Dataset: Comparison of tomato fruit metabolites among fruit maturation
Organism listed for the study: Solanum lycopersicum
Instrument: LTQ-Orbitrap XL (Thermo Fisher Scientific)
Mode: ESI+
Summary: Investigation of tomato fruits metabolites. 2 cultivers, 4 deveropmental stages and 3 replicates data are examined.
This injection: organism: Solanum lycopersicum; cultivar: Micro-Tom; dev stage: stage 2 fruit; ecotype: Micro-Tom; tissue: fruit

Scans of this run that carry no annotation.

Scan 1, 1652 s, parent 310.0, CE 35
dominant (>50%): 289.0	292.8	308.0. major (15-50%): 126.8	245.8	251.2	264.8	273.9. minor (4-15%): 294.1.

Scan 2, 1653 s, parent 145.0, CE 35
dominant (>50%): 144.5.

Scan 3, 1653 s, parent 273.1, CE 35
dominant (>50%): 184.2	255.8. major (15-50%): 144.9	214.8.

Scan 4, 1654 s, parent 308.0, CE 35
dominant (>50%): 234.9	254.8	262.8	280.2	281.9. major (15-50%): 131.8	144.9	248.8	272.0	272.9.

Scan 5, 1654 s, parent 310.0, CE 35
dominant (>50%): 291.7	292.8. major (15-50%): 251.8	263.7	281.8	308.1. minor (4-15%): 246.9	273.8	298.1. trace (<4%): 158.1	219.9	279.8.

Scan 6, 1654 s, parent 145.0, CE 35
dominant (>50%): 144.5. trace (<4%): 145.5.

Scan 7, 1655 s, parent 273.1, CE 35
dominant (>50%): 255.7. major (15-50%): 161.0	212.2	214.8	263.3. minor (4-15%): 138.8	226.9	227.7	230.2.

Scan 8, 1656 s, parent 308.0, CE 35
dominant (>50%): 272.8	289.7	290.8. minor (4-15%): 143.8	154.8	249.7	279.8.

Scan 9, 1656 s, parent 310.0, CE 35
dominant (>50%): 247.9	262.9	281.8	300.2. major (15-50%): 212.8	273.9	274.8	294.8. minor (4-15%): 249.3.

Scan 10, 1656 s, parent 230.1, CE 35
dominant (>50%): 229.6.

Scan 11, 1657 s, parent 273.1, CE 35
dominant (>50%): 256.0. major (15-50%): 251.8.

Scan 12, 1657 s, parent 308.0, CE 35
dominant (>50%): 265.7	272.3	299.0. major (15-50%): 247.9	305.0. minor (4-15%): 273.2.

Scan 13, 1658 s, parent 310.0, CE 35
dominant (>50%): 291.7	292.7. minor (4-15%): 101.9	274.9	294.7	297.7.

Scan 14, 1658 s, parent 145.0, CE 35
dominant (>50%): 131.8.

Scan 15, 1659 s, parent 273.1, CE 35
dominant (>50%): 208.9	212.8	214.8	255.8. major (15-50%): 238.8	245.1. minor (4-15%): 231.8.

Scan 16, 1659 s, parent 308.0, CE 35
dominant (>50%): 289.8. major (15-50%): 291.2. minor (4-15%): 145.9	231.8	255.0	258.1	271.2	280.9. trace (<4%): 115.9.

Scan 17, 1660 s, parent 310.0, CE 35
dominant (>50%): 263.8	291.7	292.8	301.3. major (15-50%): 195.9. minor (4-15%): 273.7.

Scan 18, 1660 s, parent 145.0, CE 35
dominant (>50%): 144.5. trace (<4%): 145.5.

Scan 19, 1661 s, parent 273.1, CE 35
dominant (>50%): 255.3.

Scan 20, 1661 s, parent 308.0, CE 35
dominant (>50%): 291.1	298.9. major (15-50%): 208.0	249.0	271.7. minor (4-15%): 213.8.

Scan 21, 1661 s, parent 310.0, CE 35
dominant (>50%): 291.9. major (15-50%): 291.3	292.9	300.8. minor (4-15%): 264.8	267.8	268.7	282.8	286.2. trace (<4%): 251.9	283.9.

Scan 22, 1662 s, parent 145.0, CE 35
dominant (>50%): 144.5.

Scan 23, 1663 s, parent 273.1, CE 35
dominant (>50%): 272.7.

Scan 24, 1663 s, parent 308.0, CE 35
dominant (>50%): 289.8. minor (4-15%): 180.9	271.3	280.7	287.9.

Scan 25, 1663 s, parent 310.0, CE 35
dominant (>50%): 309.6. trace (<4%): 164.9	224.3	250.9	291.1	291.8	292.7.

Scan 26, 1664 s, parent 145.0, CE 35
dominant (>50%): 143.0.

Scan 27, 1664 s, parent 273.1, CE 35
dominant (>50%): 272.7. trace (<4%): 254.9	255.7.

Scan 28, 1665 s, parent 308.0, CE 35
dominant (>50%): 266.7	272.1. major (15-50%): 180.8	220.1	272.7.

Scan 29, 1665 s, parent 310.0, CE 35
dominant (>50%): 291.8. major (15-50%): 251.8	267.8	292.7	300.8. minor (4-15%): 99.9	209.8	250.8	265.9	274.7.

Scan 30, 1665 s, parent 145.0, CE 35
dominant (>50%): 144.5.

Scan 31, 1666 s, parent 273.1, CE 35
dominant (>50%): 255.2.

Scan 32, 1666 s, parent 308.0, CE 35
dominant (>50%): 289.8	290.8. major (15-50%): 185.9	197.9	236.9	244.2	248.9	272.3	280.8	285.1. minor (4-15%): 136.9	270.3.

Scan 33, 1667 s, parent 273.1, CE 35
dominant (>50%): 256.7. major (15-50%): 255.7. minor (4-15%): 190.0.

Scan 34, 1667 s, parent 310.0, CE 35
dominant (>50%): 292.2	293.0. major (15-50%): 247.9	251.7	264.0	282.8	288.8	298.2. minor (4-15%): 268.9	294.9.

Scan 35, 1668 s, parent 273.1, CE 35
dominant (>50%): 254.9	255.9.

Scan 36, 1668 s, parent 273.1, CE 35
dominant (>50%): 256.6. major (15-50%): 255.8. minor (4-15%): 176.8	234.6.

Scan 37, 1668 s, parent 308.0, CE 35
dominant (>50%): 289.7	290.7. major (15-50%): 265.7. minor (4-15%): 172.8	214.1	264.1	279.8	281.0. trace (<4%): 96.1	136.8.

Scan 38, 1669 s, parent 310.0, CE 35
dominant (>50%): 291.7. major (15-50%): 251.8	273.8. minor (4-15%): 212.1	249.9	268.2	293.1.

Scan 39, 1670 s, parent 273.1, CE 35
dominant (>50%): 272.7.

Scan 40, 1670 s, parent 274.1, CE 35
dominant (>50%): 256.8.
